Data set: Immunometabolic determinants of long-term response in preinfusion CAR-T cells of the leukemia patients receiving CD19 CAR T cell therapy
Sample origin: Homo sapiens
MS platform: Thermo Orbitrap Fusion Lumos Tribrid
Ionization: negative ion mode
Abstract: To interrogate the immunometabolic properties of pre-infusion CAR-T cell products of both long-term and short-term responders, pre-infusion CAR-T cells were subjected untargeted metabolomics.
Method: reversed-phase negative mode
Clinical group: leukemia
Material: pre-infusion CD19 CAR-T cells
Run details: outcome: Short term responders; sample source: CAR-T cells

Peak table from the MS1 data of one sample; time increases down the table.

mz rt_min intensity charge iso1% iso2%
202.1222 11.93 2.1e5 - - -
365.1409 11.93 1.9e5 - - -
519.1497 11.93 1.8e5 - - -
883.5366 11.93 1.6e5 1 65 -
447.1350 11.93 1.6e5 - - -
418.9165 11.93 1.5e5 - - -
391.8976 11.93 1.0e5 - - -
265.9510 11.93 2.8e5 - - -
238.9319 11.93 2.4e5 - - -
374.9070 11.93 1.8e5 - - -
102.9569 11.93 1.4e5 - - -
308.9166 11.93 9.4e4 - - -
306.9195 11.94 2.7e5 - - -
469.9133 11.94 2.6e5 - - -
201.6866 11.94 2.5e5 - - -
537.9015 11.94 2.2e5 - - -
442.8947 11.94 1.9e5 - - -
300.9800 11.94 1.8e5 - - -
605.8884 11.94 1.6e5 - - -
510.8818 11.94 1.6e5 - - -
536.8849 11.94 1.5e5 - - -
826.5617 11.94 1.5e5 - - -
400.9096 11.94 1.1e5 - - -
113.9264 11.94 9.5e4 - - -
332.9224 11.94 8.7e4 - - -
102.9321 11.94 7.1e4 - - -
264.9347 11.94 7.0e4 - - -
118.9247 11.95 1.7e5 - - -
656.8861 11.95 1.5e5 - - -
118.9270 11.95 1.3e5 - - -
804.5768 11.95 1.3e5 - - -
578.8695 11.95 1.2e5 - - -
468.8970 11.95 1.2e5 - - -
604.8727 11.95 9.9e4 - - -
830.5922 11.95 9.2e4 - - -
724.8741 11.95 8.7e4 - - -
646.8577 11.95 8.2e4 - - -
142.9292 11.95 8.0e4 - - -
233.1547 11.95 6.9e4 - - -
117.9192 11.95 6.6e4 - - -
133.9238 11.96 1.1e5 - - -
367.9069 11.96 8.3e4 - - -
128.9287 11.96 7.5e4 - - -
184.9165 11.97 7.8e4 - - -
166.9938 11.97 5.2e4 - - -
257.0050 11.97 4.9e4 - - -
299.9194 11.98 8.4e4 - - -
394.8909 11.98 5.2e4 - - -
202.0305 12.00 6.6e4 - - -
396.8915 12.01 2.0e5 - - -
398.8871 12.01 7.4e4 - - -
328.9041 12.02 1.9e5 - - -
294.9535 12.02 9.8e4 - - -
330.8994 12.02 8.7e4 - - -
464.8785 12.02 8.2e4 - - -
262.9119 12.03 7.8e4 - - -
476.8346 12.03 6.2e4 - - -
442.8845 12.03 6.0e4 - - -
160.9359 12.03 4.7e4 - - -
226.9661 12.04 2.6e5 1 14 -
119.9077 12.04 1.9e5 - - -
163.8977 12.04 1.8e5 - - -
260.9165 12.04 1.7e5 - - -
101.9415 12.04 1.1e5 - - -
310.9313 12.04 1.1e5 - - -
130.9367 12.04 1.0e5 - - -
165.8946 12.04 7.4e4 - - -
374.8970 12.04 6.8e4 - - -
378.9188 12.04 6.8e4 - - -
121.9048 12.04 6.4e4 - - -
478.8301 12.04 5.3e4 - - -
229.9162 12.04 5.2e4 - - -
171.9319 12.04 4.9e4 - - -
390.8744 12.05 3.2e5 - - -
102.9336 12.05 2.8e5 - - -
308.9057 12.05 2.3e5 - - -
272.9591 12.05 1.5e5 - - -
177.9034 12.05 1.5e5 1 18 39
458.8621 12.05 1.2e5 - - -
436.8675 12.05 1.2e5 - - -
538.8049 12.05 1.2e5 - - -
440.8891 12.05 1.2e5 - - -
392.8700 12.05 1.2e5 - - -
202.0475 12.05 1.1e5 - - -
104.9291 12.05 1.1e5 - - -
356.9243 12.05 1.0e5 - - -
147.9471 12.05 9.9e4 - - -
504.8551 12.05 9.3e4 - - -
193.9269 12.05 8.1e4 - - -
330.8308 12.05 8.0e4 - - -
136.8947 12.05 7.3e4 - - -
303.9122 12.05 7.2e4 - - -
488.7901 12.05 7.0e4 - - -
408.8470 12.05 6.9e4 - - -
223.9090 12.05 6.5e4 - - -
199.8522 12.05 6.4e4 - - -
410.8428 12.05 6.2e4 - - -
486.8819 12.05 5.3e4 - - -
460.8575 12.05 4.8e4 - - -
332.8269 12.05 4.6e4 - - -
452.8451 12.06 3.1e5 - - -
189.9319 12.06 3.1e5 - - -
319.8897 12.06 2.2e5 - - -
372.9017 12.06 2.0e5 - - -
434.8721 12.06 2.0e5 - - -
145.9419 12.06 1.8e5 - - -
470.8176 12.06 1.8e5 - - -
178.9492 12.06 1.7e5 - - -
164.9275 12.06 1.7e5 - - -
520.8324 12.06 1.5e5 - - -
454.8404 12.06 1.5e5 - - -
118.9664 12.06 1.3e5 - - -
472.8132 12.06 1.3e5 - - -
418.8947 12.06 1.2e5 - - -
337.8624 12.06 1.1e5 - - -
480.3099 12.06 1.1e5 1 36 -
502.8593 12.06 1.0e5 - - -
191.9467 12.06 9.7e4 - - -
338.8594 12.06 9.4e4 - - -
540.8006 12.06 8.9e4 - - -
326.8798 12.06 8.6e4 - - -
438.8639 12.06 8.3e4 - - -
522.8278 12.06 7.8e4 - - -
246.8866 12.06 7.7e4 - - -
588.8197 12.06 7.4e4 - - -
148.9392 12.06 7.0e4 - - -
456.8367 12.06 6.3e4 - - -
278.8971 12.06 6.1e4 - - -
202.0401 12.06 5.9e4 - - -
323.8846 12.06 5.9e4 - - -
166.9245 12.06 5.8e4 - - -
196.9229 12.06 5.6e4 - - -
150.9166 12.06 5.6e4 - - -
276.8812 12.06 5.6e4 - - -
149.9370 12.06 5.2e4 - - -
202.0360 12.06 5.2e4 - - -
312.8582 12.06 5.0e4 - - -
339.8578 12.06 4.8e4 - - -
508.3408 12.06 4.8e4 - - -
804.5762 12.07 2.0e5 1 48 16
826.5607 12.07 1.9e5 1 46 -
568.3622 12.07 1.5e5 1 31 -
202.4755 12.07 1.4e5 - - -
850.5606 12.07 1.4e5 - - -
320.8866 12.07 1.3e5 - - -
830.5916 12.07 1.1e5 1 48 -
885.5495 12.07 9.4e4 1 54 -
854.5914 12.07 9.0e4 - - -
828.5744 12.07 8.7e4 - - -
846.5862 12.07 7.1e4 1 43 -
773.5820 12.07 6.4e4 1 44 -
361.8901 12.07 6.2e4 - - -
877.5236 12.07 4.9e4 - - -
783.5659 12.07 4.5e4 - - -
883.5351 12.07 6.3e4 1 67 -
687.5449 12.08 3.0e5 1 44 10
230.9560 12.08 1.3e5 - - -
362.8757 12.08 1.2e5 - - -
202.0517 12.08 1.2e5 - - -
202.0430 12.08 7.9e4 - - -
132.8679 12.08 7.5e4 - - -
204.9558 12.08 5.3e4 - - -
187.9421 12.09 1.4e5 - - -
154.9744 12.09 1.4e5 - - -
256.9553 12.09 1.2e5 - - -
802.5606 12.09 5.8e4 1 49 -
599.3206 12.09 5.6e4 - - -
112.9994 12.10 1.8e5 - - -
497.1678 12.10 4.5e4 - - -
206.9720 12.11 2.5e5 - - -
134.8654 12.11 8.1e4 - - -
229.8745 12.11 5.3e4 - - -
132.8680 12.12 1.2e5 - - -
128.0355 12.15 1.2e5 - - -
202.0519 12.17 6.3e4 - - -
134.8948 12.19 9.4e4 - - -
117.0194 12.20 8.1e4 - - -
197.9641 12.23 5.0e4 - - -
111.0201 12.29 8.1e4 - - -
121.0446 12.30 8.6e4 - - -
202.0516 12.30 6.3e4 - - -
202.0549 12.32 1.0e5 - - -
267.8480 12.32 4.7e4 - - -
178.9781 12.34 9.9e4 - - -
245.8949 12.35 5.9e4 - - -
221.8425 12.36 1.0e5 - - -
265.8510 12.36 6.6e4 - - -
125.8733 12.37 2.5e5 1 3 -
219.8456 12.37 1.5e5 - - -
217.8656 12.38 2.2e5 - - -
255.8225 12.38 2.9e5 - - -
257.8195 12.38 2.9e5 - - -
157.8634 12.38 2.4e5 - - -
225.8975 12.38 1.9e5 - - -
159.8605 12.38 1.5e5 - - -
259.8164 12.38 9.9e4 1 9 14
183.8350 12.38 6.9e4 - - -
189.8700 12.38 5.9e4 - - -
227.8945 12.38 5.7e4 - - -
180.9000 12.38 5.3e4 - - -
135.9022 12.38 5.2e4 - - -
179.8411 12.39 2.4e5 - - -
181.8380 12.39 2.3e5 - - -
193.8163 12.39 2.2e5 - - -
127.8705 12.39 1.9e5 - - -
164.8365 12.39 1.5e5 - - -
201.8039 12.39 1.5e5 - - -
161.8503 12.39 1.2e5 - - -
163.8473 12.39 1.1e5 - - -
201.8073 12.39 1.1e5 - - -
119.9473 12.39 7.4e4 - - -
203.8433 12.39 5.2e4 - - -
441.6822 12.39 5.0e4 - - -
177.8453 12.40 6.2e4 - - -
202.0900 12.41 2.4e5 - - -
187.8614 12.42 2.4e5 - - -
189.8585 12.42 1.5e5 - - -
225.9269 12.42 1.2e5 - - -
122.8944 12.42 7.3e4 - - -
159.8790 12.42 5.0e4 - - -
222.8302 12.43 2.9e5 - - -
224.8271 12.43 2.8e5 - - -
209.9490 12.43 8.5e4 - - -
226.8242 12.43 8.0e4 - - -
214.8801 12.44 3.1e5 - - -
241.8991 12.44 2.9e5 - - -
245.8949 12.44 2.5e5 - - -
252.9164 12.44 1.5e5 - - -
275.8243 12.44 1.4e5 - - -
249.8490 12.44 1.2e5 - - -
232.8589 12.44 1.1e5 - - -
216.8772 12.44 7.7e4 - - -
207.9182 12.44 7.5e4 - - -
251.8461 12.44 7.3e4 - - -
234.8560 12.44 6.5e4 - - -
186.8980 12.44 6.4e4 - - -
242.8876 12.44 6.1e4 - - -
259.8778 12.44 5.2e4 - - -
273.8274 12.45 1.5e5 - - -
240.9023 12.45 6.7e4 - - -
224.9090 12.45 4.6e4 - - -
180.0338 12.47 1.3e5 1 8 -
122.0361 12.47 6.1e4 - - -
106.0412 12.48 1.3e5 1 7 -
125.0358 12.48 7.8e4 1 10 -
109.0409 12.50 1.2e5 1 7 -
122.0360 12.50 6.7e4 - - -
134.0363 12.50 6.7e4 - - -
111.0201 12.51 1.4e5 - - -
136.0518 12.51 5.6e4 - - -
148.0519 12.51 5.2e4 - - -
197.9640 12.51 4.9e4 - - -
125.0358 12.52 9.8e4 1 8 -
141.0307 12.53 9.3e4 1 7 -
137.0357 12.54 9.3e4 1 8 -
127.0151 12.55 8.2e4 - - -
173.9263 12.55 5.6e4 - - -
122.0249 12.56 9.1e4 - - -
116.0354 12.57 6.7e4 - - -
144.9234 12.57 4.4e4 - - -
131.0351 12.58 7.9e4 - - -
208.9839 12.60 5.3e4 - - -
146.9661 12.63 2.9e5 - - -
180.9736 12.63 1.2e5 - - -
239.9030 12.63 9.2e4 - - -
420.8412 12.63 7.2e4 - - -
202.0549 12.63 6.2e4 - - -
180.8998 12.63 5.0e4 - - -
221.8423 12.63 4.7e4 - - -
129.9759 12.64 7.2e4 - - -
102.9488 12.64 6.2e4 - - -
285.9087 12.64 4.8e4 - - -
394.8907 12.64 4.5e4 - - -
146.9388 12.65 3.3e5 - - -
122.0249 12.65 9.9e4 - - -
252.9162 12.65 5.2e4 - - -
202.0580 12.66 1.2e5 - - -
206.9720 12.66 1.1e5 - - -
178.9780 12.66 1.0e5 - - -
129.0195 12.66 7.7e4 - - -
202.4734 12.66 5.5e4 - - -
225.8974 12.67 2.4e5 - - -
198.9374 12.67 1.7e5 - - -
352.8537 12.67 1.1e5 - - -
307.8561 12.67 1.0e5 - - -
233.9308 12.67 8.5e4 - - -
227.8944 12.67 7.5e4 - - -
197.9034 12.67 6.8e4 - - -
219.8455 12.67 6.7e4 - - -
135.9021 12.67 6.4e4 - - -
258.9158 12.67 6.0e4 - - -
209.9267 12.67 5.8e4 - - -
111.0201 12.68 1.2e5 - - -
128.0354 12.68 1.1e5 - - -
229.8743 12.68 5.7e4 - - -
202.0608 12.69 1.3e5 - - -
202.0994 12.69 6.7e4 - - -
116.0354 12.70 5.7e4 - - -
127.0150 12.73 8.9e4 - - -
202.0994 12.75 5.9e4 - - -
208.9839 12.83 5.2e4 - - -
117.0194 12.85 7.7e4 - - -
128.0354 12.86 1.0e5 - - -
127.0151 12.86 9.4e4 1 6 -
122.0249 12.87 1.1e5 - - -
202.0581 12.87 1.0e5 - - -
202.0458 12.89 4.6e4 - - -
128.0355 12.92 1.0e5 - - -
117.0195 12.92 8.1e4 - - -
131.0351 12.93 8.5e4 - - -
202.0610 12.95 1.1e5 - - -
122.0249 12.96 1.1e5 - - -
127.0151 13.02 9.2e4 - - -
202.0467 13.04 4.6e4 - - -
201.6817 13.05 4.6e4 - - -
202.0900 13.06 1.6e5 - - -
207.0505 13.06 5.7e4 - - -
122.0249 13.07 1.1e5 - - -
202.4741 13.08 5.3e4 - - -
125.8733 13.18 1.6e5 - - -
122.0248 13.18 1.2e5 - - -
178.9780 13.18 9.1e4 - - -
180.9735 13.18 8.8e4 - - -
219.8454 13.18 6.0e4 - - -
179.9364 13.18 4.7e4 - - -
111.0201 13.20 1.1e5 - - -
202.0541 13.24 6.9e4 - - -
113.0245 13.26 4.9e4 - - -
217.8655 13.27 2.6e5 - - -
126.9051 13.27 1.7e5 - - -
127.8703 13.27 1.1e5 - - -
227.8944 13.27 1.0e5 - - -
206.9720 13.27 9.6e4 - - -
209.9266 13.27 6.1e4 - - -
252.9162 13.27 5.7e4 - - -
121.0296 13.28 6.8e4 - - -
231.9317 13.29 1.1e5 - - -
202.0611 13.31 1.4e5 - - -
233.9308 13.31 1.0e5 - - -
371.9010 13.31 4.8e4 - - -
126.9051 13.32 1.4e5 - - -
285.9086 13.32 6.2e4 - - -
257.9136 13.33 5.5e4 - - -
158.9787 13.35 8.7e4 - - -
352.8537 13.38 1.5e5 - - -
151.0709 13.39 3.1e5 - - -
420.8412 13.39 9.7e4 - - -
129.9759 13.39 6.8e4 - - -
135.9020 13.40 9.1e4 - - -
123.9465 13.44 1.1e5 - - -
125.8733 13.45 1.6e5 - - -
157.8632 13.45 1.2e5 - - -
128.0354 13.45 1.2e5 - - -
111.0201 13.45 1.1e5 - - -
239.9030 13.45 1.1e5 - - -
159.8602 13.45 7.1e4 - - -
229.8743 13.45 6.3e4 - - -
126.9051 13.46 1.4e5 - - -
129.0194 13.46 8.1e4 - - -
127.0150 13.47 1.0e5 - - -
488.8284 13.47 4.8e4 - - -
225.8973 13.48 3.1e5 - - -
126.9051 13.50 1.4e5 - - -
197.9033 13.51 1.0e5 - - -
202.0578 13.59 1.1e5 - - -
122.0248 13.64 1.1e5 1 9 -
121.0445 13.68 8.9e4 - - -
137.0245 13.75 4.5e4 - - -
123.9465 13.78 1.1e5 - - -
117.0194 13.78 9.3e4 - - -
126.9051 13.79 1.4e5 - - -
116.0354 13.85 6.3e4 - - -
202.0580 13.86 1.1e5 - - -
122.0248 13.90 1.2e5 - - -
127.0150 13.90 1.1e5 - - -
198.9374 13.91 2.4e5 - - -
126.9051 13.91 1.3e5 - - -
111.0201 13.91 1.2e5 - - -
123.9465 13.91 1.1e5 - - -
202.0994 13.92 5.5e4 - - -
202.0549 13.92 5.3e4 - - -
202.0901 14.01 1.4e5 - - -
202.0573 14.03 8.3e4 - - -
122.0248 14.05 1.1e5 - - -
122.0248 14.12 1.1e5 - - -
123.9465 14.12 1.1e5 - - -
128.0354 14.12 1.0e5 - - -
117.0194 14.13 9.2e4 - - -
202.0903 14.14 1.6e5 - - -
123.9465 14.17 1.1e5 - - -
131.0351 14.17 8.9e4 - - -
126.9051 14.18 1.3e5 - - -
122.0248 14.18 1.2e5 - - -
126.9051 14.21 1.4e5 - - -
122.0248 14.30 1.1e5 - - -
443.8310 14.34 4.5e4 - - -
123.9465 14.37 1.2e5 - - -
375.8434 14.39 6.4e4 - - -
202.0580 14.40 8.1e4 - - -
161.0457 14.47 1.3e5 - - -
